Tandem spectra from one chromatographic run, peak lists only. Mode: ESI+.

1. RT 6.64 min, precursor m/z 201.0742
140.0335 15
141.0275 12
173.1010 8
175.0404 8
176.9703 13
178.0583 93
183.2297 8
187.0630 100
190.0654 13
201.0735 37

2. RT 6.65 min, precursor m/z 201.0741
120.8513 5
146.9629 7
157.0356 5
178.0586 100
181.8064 7
182.0525 5
187.0647 29
188.9393 10
190.0695 16
201.0734 47

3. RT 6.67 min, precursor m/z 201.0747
131.0864 7
149.0376 14
157.0944 14
158.9726 14
159.0383 8
168.9689 8
176.9733 9
178.0578 100
187.0651 35
201.0759 55

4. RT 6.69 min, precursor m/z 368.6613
139.0171 21
195.0604 18
196.1145 18
216.0318 23
234.0468 20
303.1376 22
308.0848 19
321.1897 21
357.1576 100
357.6502 24

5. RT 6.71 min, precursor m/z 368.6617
159.1181 21
195.0505 19
200.0615 21
216.0263 22
237.1321 19
239.0493 32
339.0586 28
349.2335 18
357.1533 100
357.6523 55

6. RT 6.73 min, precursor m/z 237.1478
175.0340 7
194.0610 13
203.0671 100
212.0718 68
215.0756 36
221.0786 13
224.0805 20
226.0800 26
235.0854 9
237.1468 24

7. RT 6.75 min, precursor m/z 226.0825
159.0438 15
175.0425 40
187.0407 27
199.0456 18
201.0623 14
203.0655 52
212.0737 100
213.0506 19
215.0730 19
224.0756 25

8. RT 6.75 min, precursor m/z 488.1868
257.0811 4
332.1200 21
335.1081 3
341.1246 43
342.1248 5
350.1292 34
359.1386 4
387.1120 6
405.1256 3
488.1870 100

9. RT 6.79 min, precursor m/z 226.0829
138.0956 20
159.0426 21
175.0395 43
203.0627 53
211.0763 25
212.0724 100
213.0564 38
214.0639 39
215.0735 33
224.0760 28

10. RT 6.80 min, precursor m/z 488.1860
173.0778 19
229.0862 20
235.0663 16
245.0829 28
259.0981 24
313.1431 26
341.1228 81
350.1315 36
363.0740 16
488.1858 100

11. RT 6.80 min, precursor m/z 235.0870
99.9858 13
179.0401 16
184.0447 21
185.0525 14
194.0664 15
203.0677 94
212.0720 100
221.0747 14
226.0675 17
226.0835 22

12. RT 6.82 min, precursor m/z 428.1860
186.0835 8
200.1083 100
229.0894 8
266.1647 10
306.0744 7
319.1370 10
372.1231 7
416.0943 9
426.2663 7
428.1845 84

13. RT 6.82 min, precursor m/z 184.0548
133.9890 23
138.0054 18
141.9617 35
146.0314 16
155.0655 16
161.0389 36
168.0797 21
170.0448 100
179.0491 34
182.0981 33

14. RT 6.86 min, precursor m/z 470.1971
95.0884 9
189.0555 13
201.0516 12
228.1035 100
229.0851 30
242.1157 21
321.2207 10
409.2315 14
428.1111 10
470.2029 45

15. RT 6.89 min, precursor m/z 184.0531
98.9843 28
113.9538 32
133.9799 45
152.0336 70
159.9704 64
161.0181 26
161.0356 81
170.0428 100
179.0455 88
182.0556 26

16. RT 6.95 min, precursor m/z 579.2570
244.0941 7
275.0812 9
286.1240 7
321.1577 9
332.0880 8
349.1398 15
375.1911 7
390.8517 7
535.2263 8
579.2561 100

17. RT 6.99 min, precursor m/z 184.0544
141.9700 21
143.0221 41
144.9917 21
159.9706 46
161.0345 57
170.0412 76
171.0444 25
175.0330 22
179.0473 100
180.0390 25

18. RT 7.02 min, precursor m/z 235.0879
148.0211 24
175.0364 100
184.0398 99
194.0627 26
203.0697 67
212.0726 60
215.0324 19
221.0723 36
226.0856 32
235.0841 89

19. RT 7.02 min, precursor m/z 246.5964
161.0599 18
175.0341 46
176.0851 18
189.0286 19
189.0560 100
213.0599 17
214.0614 19
229.0835 20
233.0884 16
235.0900 18

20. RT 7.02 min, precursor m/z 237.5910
166.0311 28
175.0351 100
184.0405 86
193.0468 23
194.0628 30
203.0675 72
212.0708 32
224.0829 14
226.0799 18
235.0887 58

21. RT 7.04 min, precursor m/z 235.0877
165.0761 12
170.0401 11
175.0334 100
184.0407 64
193.0481 13
194.0627 14
203.0672 60
211.0774 15
212.0759 14
235.0850 42

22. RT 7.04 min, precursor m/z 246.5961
131.0500 28
189.0590 100
190.0573 26
206.0374 23
213.0558 20
229.0862 23
234.0672 43
235.0885 22
241.0467 38
245.0806 31

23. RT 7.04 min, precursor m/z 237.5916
166.0293 19
175.0357 100
184.0386 74
191.0465 11
193.0442 16
203.0664 65
212.0732 34
215.0742 18
226.0857 11
235.0890 33

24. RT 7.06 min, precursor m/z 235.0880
166.0313 23
175.0342 79
184.0391 100
194.0618 17
203.0666 65
207.0489 15
217.0770 16
221.0767 24
226.0832 26
235.0883 85

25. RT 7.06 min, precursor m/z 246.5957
131.0500 52
175.0329 29
185.0589 20
189.0554 100
193.0405 19
214.0585 37
229.0863 23
233.0834 25
241.0521 22
245.0817 17

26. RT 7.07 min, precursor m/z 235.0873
147.0412 26
152.0626 24
166.0313 25
175.0332 78
184.0423 89
189.0673 29
194.0592 23
203.0660 79
212.0752 100
235.0876 86

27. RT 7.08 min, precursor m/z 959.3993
314.1517 6
335.1257 100
336.1289 22
337.1263 13
344.1610 6
353.1358 33
647.2657 46
648.1755 8
648.2650 23
649.2833 6

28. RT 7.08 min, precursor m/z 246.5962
131.0489 30
159.0471 13
175.0372 9
189.0559 100
189.1405 9
214.0555 16
222.1724 10
226.9910 9
229.0856 12
242.9414 9

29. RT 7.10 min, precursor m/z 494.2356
229.0858 20
248.1401 34
250.1758 21
251.0697 61
252.0728 24
265.0861 95
266.1574 64
354.1180 21
476.2244 100
477.2240 27

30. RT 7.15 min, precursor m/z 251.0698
165.1312 57
168.0869 52
204.9424 45
208.0733 49
230.9311 52
231.0966 57
232.1040 72
239.0922 46
248.9383 63
249.1149 100

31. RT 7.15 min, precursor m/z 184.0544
89.9585 60
141.9570 51
159.9765 48
161.0397 98
162.0359 63
170.0425 70
179.0493 100
181.0113 43
182.0554 46
182.0898 43

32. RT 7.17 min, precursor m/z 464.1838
121.0175 5
229.0906 7
233.0809 7
265.0835 65
265.2293 6
266.0935 15
405.8759 6
417.0504 6
437.4388 6
464.1873 100

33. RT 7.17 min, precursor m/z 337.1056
193.0207 14
241.0722 14
282.0787 40
290.8988 11
294.1147 15
310.1122 17
312.9361 12
324.1251 13
335.1327 15
337.1070 100

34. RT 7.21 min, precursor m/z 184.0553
97.9680 45
130.0792 25
141.9586 50
141.9812 22
152.0380 38
159.9714 100
161.0393 27
170.0447 88
179.0394 45
182.0563 25

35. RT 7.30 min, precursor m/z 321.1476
95.0884 35
147.1213 31
177.0423 36
192.9995 35
205.1243 74
232.8755 33
281.0759 100
296.0872 37
309.1220 31
314.1843 53

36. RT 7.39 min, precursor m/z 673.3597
161.1333 8
467.2426 8
469.2638 10
557.7744 8
571.2973 17
611.3830 12
612.4039 16
627.3633 13
646.3770 11
673.3657 100

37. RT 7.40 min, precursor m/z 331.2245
81.0302 100
111.0430 45
133.1109 12
149.0628 16
169.0862 17
175.0367 14
243.1744 65
244.1743 16
309.0751 17
323.1896 11

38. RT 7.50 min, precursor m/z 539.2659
209.0995 22
255.1034 29
272.0562 35
281.0753 24
313.1480 51
377.1386 59
393.2024 27
437.1977 67
537.3430 73
539.2665 100

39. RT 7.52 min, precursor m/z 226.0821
147.0446 100
159.0443 48
173.0424 34
173.0595 50
175.0414 65
185.0636 48
186.0721 32
187.0400 46
212.0723 81
213.0592 36

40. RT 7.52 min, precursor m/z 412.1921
161.1326 28
184.1138 52
189.0971 5
204.1372 23
205.1497 5
229.0859 100
230.0914 7
231.0924 5
264.1451 6
388.8945 6

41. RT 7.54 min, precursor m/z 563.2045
235.1394 5
251.0699 14
266.1530 7
313.1502 5
335.1267 100
336.1284 27
337.1108 7
397.2767 5
430.3298 5
507.5083 4

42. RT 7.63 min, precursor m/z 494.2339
194.0981 20
250.1584 26
266.1578 51
267.1028 22
268.1700 39
420.1591 39
422.1726 48
476.2234 53
477.2291 41
494.2356 100

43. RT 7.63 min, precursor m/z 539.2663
147.1163 17
196.1109 13
281.0790 44
299.0878 24
313.1419 17
419.1797 13
437.2062 13
507.4976 54
509.9975 17
539.2684 100

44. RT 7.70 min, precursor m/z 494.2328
264.1373 7
354.1150 10
370.1466 15
394.1425 22
412.1559 26
413.1652 7
420.1611 20
476.2233 100
477.2289 30
494.2386 22

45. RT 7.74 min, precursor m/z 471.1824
175.0408 17
189.0565 49
190.0594 14
229.0855 9
255.1037 11
269.1162 11
283.1335 10
349.0709 21
350.0751 11
471.1788 100

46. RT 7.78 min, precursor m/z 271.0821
183.0818 4
186.9955 4
200.0870 4
210.0712 4
229.0677 6
236.0622 5
252.0553 4
259.0727 8
262.0763 21
271.0819 100

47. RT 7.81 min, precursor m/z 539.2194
234.1300 10
244.0621 36
245.0678 8
250.1581 11
272.0562 100
273.0598 15
274.0706 21
521.2092 21
522.2064 11
539.2198 52

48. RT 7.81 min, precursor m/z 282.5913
169.0195 11
182.0775 14
247.1683 17
257.0587 11
262.0756 32
264.9168 11
271.0831 100
272.0733 17
280.0849 60
281.0833 36

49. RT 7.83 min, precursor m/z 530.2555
131.0488 29
189.0563 100
203.0765 24
258.0792 39
287.0855 24
485.1961 78
486.1957 42
509.2624 19
528.1589 38
530.2576 24

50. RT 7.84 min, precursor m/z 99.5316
98.5127 6
98.9842 100

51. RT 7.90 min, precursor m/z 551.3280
182.0985 9
194.0985 6
198.1284 13
200.1065 7
212.1089 16
250.1591 19
268.1715 100
269.1733 15
533.3162 16
551.3238 20

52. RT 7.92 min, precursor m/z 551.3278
182.0986 11
194.0989 10
198.1325 19
200.1080 14
212.1109 13
250.1590 18
268.1709 100
269.1762 20
549.3129 10
551.3251 25

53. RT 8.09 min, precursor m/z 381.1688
268.0825 21
277.0988 20
284.1127 15
305.0716 15
321.1448 18
327.1468 16
333.0614 37
335.1288 100
336.1350 19
381.1632 61

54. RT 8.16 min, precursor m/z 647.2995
321.1496 41
322.1510 8
345.2394 11
346.2440 7
349.1420 100
350.1451 24

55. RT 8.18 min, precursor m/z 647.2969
147.8631 5
243.1757 6
321.1049 5
321.1474 16
322.1560 11
345.2431 16
346.2460 10
349.1432 100
350.1413 30
351.1498 6

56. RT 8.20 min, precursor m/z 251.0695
115.9994 24
166.1042 22
172.9516 32
221.1140 23
226.9567 25
228.9843 24
234.1285 100
235.1395 54
237.1167 29
251.0655 96

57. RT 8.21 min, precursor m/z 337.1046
99.0842 14
107.0845 24
228.8739 16
234.1477 35
281.0999 16
308.0910 15
315.1037 15
323.1214 16
324.1130 29
337.1037 100

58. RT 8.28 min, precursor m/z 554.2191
280.0645 3
286.0704 4
310.1077 12
311.1059 3
327.1611 3
338.1039 13
480.1498 4
533.3126 4
536.2068 7
554.2183 100

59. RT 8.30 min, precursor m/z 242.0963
147.1155 17
182.0451 100
189.0576 38
191.0441 16
195.0555 59
200.2021 31
203.1779 23
210.0737 98
218.0694 29
219.0778 43

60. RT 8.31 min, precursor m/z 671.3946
125.0588 5
243.1739 26
244.1773 4
271.0994 9
327.1609 20
345.2411 63
346.2444 15
349.1423 100
350.1478 6
367.1556 21

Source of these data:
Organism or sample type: Citrus sinensis
Instrument: maXis 4G
Preparation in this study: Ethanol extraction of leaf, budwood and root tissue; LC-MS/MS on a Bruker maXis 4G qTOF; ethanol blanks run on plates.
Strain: Hamlin scion
Material: Roots
Setting: orchard grove
Disease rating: 3.5
Extract: ethanol
Genotype: rootstock Swingle
Health: Sick
Dataset: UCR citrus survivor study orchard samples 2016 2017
